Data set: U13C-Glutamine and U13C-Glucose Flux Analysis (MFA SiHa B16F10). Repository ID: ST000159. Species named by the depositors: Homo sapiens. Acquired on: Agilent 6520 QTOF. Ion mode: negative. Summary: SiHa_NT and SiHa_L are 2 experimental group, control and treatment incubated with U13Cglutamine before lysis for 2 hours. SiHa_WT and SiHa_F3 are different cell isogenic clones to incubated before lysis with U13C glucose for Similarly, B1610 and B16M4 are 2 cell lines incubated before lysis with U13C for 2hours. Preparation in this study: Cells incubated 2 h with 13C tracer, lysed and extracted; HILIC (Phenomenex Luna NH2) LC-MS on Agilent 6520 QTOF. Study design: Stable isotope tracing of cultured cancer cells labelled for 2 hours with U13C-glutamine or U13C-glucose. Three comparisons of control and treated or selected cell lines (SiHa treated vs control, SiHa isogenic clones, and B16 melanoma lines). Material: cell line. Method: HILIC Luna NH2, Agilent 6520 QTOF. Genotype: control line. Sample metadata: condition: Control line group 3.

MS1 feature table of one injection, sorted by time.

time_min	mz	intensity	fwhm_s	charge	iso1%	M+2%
19.36	348.852	1.2e3	12	-	-	-
19.38	345.011	1.3e3	33	-	-	-
19.38	415.874	1.3e3	13	-	-	-
19.38	431.832	1.0e3	32	-	-	-
19.39	371.868	1.6e3	58	-	-	-
19.41	253.021	1.7e3	55	-	-	-
19.41	439.876	1.6e3	50	-	-	-
19.41	211.914	1.1e3	6	-	-	-
19.41	432.824	1.0e3	10	-	-	-
19.43	350.857	1.7e3	10	-	-	-
19.43	195.939	1.2e3	10	-	-	-
19.43	255.236	1.1e3	7	-	-	-
19.44	150.944	1.6e3	56	-	-	-
19.46	176.928	2.6e3	15	-	-	-
19.46	230.861	1.3e3	21	-	-	-
19.48	192.953	1.5e3	17	-	-	-
19.48	285.051	1.4e3	10	-	-	-
19.48	366.886	1.2e3	34	-	-	-
19.51	330.847	1.7e3	66	-	-	-
19.51	193.056	1.5e3	11	-	-	-
19.51	287.912	1.1e3	22	-	-	-
19.53	364.890	2.3e3	114	1	33	-
19.53	157.123	1.0e3	69	-	-	-
19.54	475.299	1.2e3	32	-	-	-
19.54	514.948	1.1e3	30	-	-	-
19.56	374.855	1.7e3	24	-	-	-
19.56	350.862	1.6e3	4	-	-	-
19.58	275.103	1.4e3	26	-	-	-
19.58	455.834	1.1e3	8	-	-	-
19.58	255.233	1.1e3	56	-	-	-
19.58	452.821	1.0e3	38	-	-	-
19.59	330.897	2.0e3	20	-	-	-
19.59	273.884	1.2e3	22	-	-	-
19.61	442.017	2.4e3	18	-	-	-
19.61	192.068	1.1e3	4	-	-	-
19.61	211.076	1.0e3	21	-	-	-
19.64	233.047	1.8e3	22	-	-	-
19.64	312.985	1.4e3	54	-	-	-
19.64	271.100	1.1e3	28	-	-	-
19.66	288.910	2.9e3	112	-	-	-
19.66	254.904	2.6e3	84	-	-	-
19.66	285.098	1.3e3	56	-	-	-
19.66	461.291	1.1e3	29	-	-	-
19.68	380.906	2.0e3	15	-	-	-
19.71	176.927	2.8e3	15	-	-	-
19.71	330.901	2.0e3	18	-	-	-
19.71	188.903	1.9e3	9	-	-	-
19.71	308.837	1.4e3	22	-	-	-
19.73	254.960	2.1e3	9	-	-	-
19.73	371.539	2.0e3	19	-	-	-
19.73	275.881	1.4e3	45	-	-	-
19.74	399.864	1.3e3	23	-	-	-
19.74	195.936	1.2e3	23	-	-	-
19.74	175.957	1.2e3	44	-	-	-
19.74	193.056	1.1e3	9	-	-	-
19.76	195.906	1.9e3	55	-	-	-
19.79	211.916	1.4e3	67	-	-	-
19.79	193.053	1.0e3	30	-	-	-
19.81	966.999	1.2e3	82	-	-	-
19.83	374.860	1.3e3	8	-	-	-
19.84	276.881	1.6e3	51	-	-	-
19.88	176.927	2.4e3	6	1	18	-
19.88	550.767	1.3e3	70	-	-	-
19.88	348.855	1.2e3	37	-	-	-
19.88	208.069	1.1e3	16	-	-	-
19.89	191.021	1.5e3	31	-	-	-
19.89	477.836	1.3e3	12	-	-	-
19.89	332.877	1.1e3	5	-	-	-
19.89	230.858	1.1e3	17	-	-	-
19.91	337.065	1.1e3	21	-	-	-
19.93	195.033	1.9e3	82	-	-	-
19.93	271.099	1.3e3	12	-	-	-
19.93	390.253	9.9e2	20	-	-	-
19.94	195.911	2.1e3	21	-	-	-
19.94	253.019	1.7e3	9	-	-	-
19.96	176.981	2.9e3	50	-	-	-
19.96	192.952	1.5e3	14	-	-	-
19.96	366.890	1.0e3	34	-	-	-
19.96	304.170	1.0e3	44	-	-	-
19.98	198.956	1.1e3	11	-	-	-
19.99	330.846	1.6e3	10	-	-	-
19.99	192.070	1.3e3	27	-	-	-
20.01	177.035	1.7e3	10	-	-	-
20.01	275.884	1.7e3	7	-	-	-
20.01	188.906	1.6e3	20	-	-	-
20.03	368.803	9.9e2	40	-	-	-
20.04	308.839	1.4e3	30	-	-	-
20.04	271.098	1.1e3	30	-	-	-
20.06	195.906	2.2e3	7	-	-	-
20.08	270.931	2.6e3	70	-	-	-
20.09	520.848	1.6e3	36	-	-	-
20.09	150.941	1.5e3	105	-	-	-
20.09	492.796	1.1e3	35	-	-	-
20.11	216.920	1.2e3	23	-	-	-
20.11	208.071	1.2e3	10	-	-	-
20.13	449.289	1.7e3	161	-	-	-
20.13	191.019	1.4e3	9	-	-	-
20.14	233.045	1.4e3	10	-	-	-
20.16	253.019	1.6e3	15	-	-	-
20.16	295.890	1.0e3	28	-	-	-
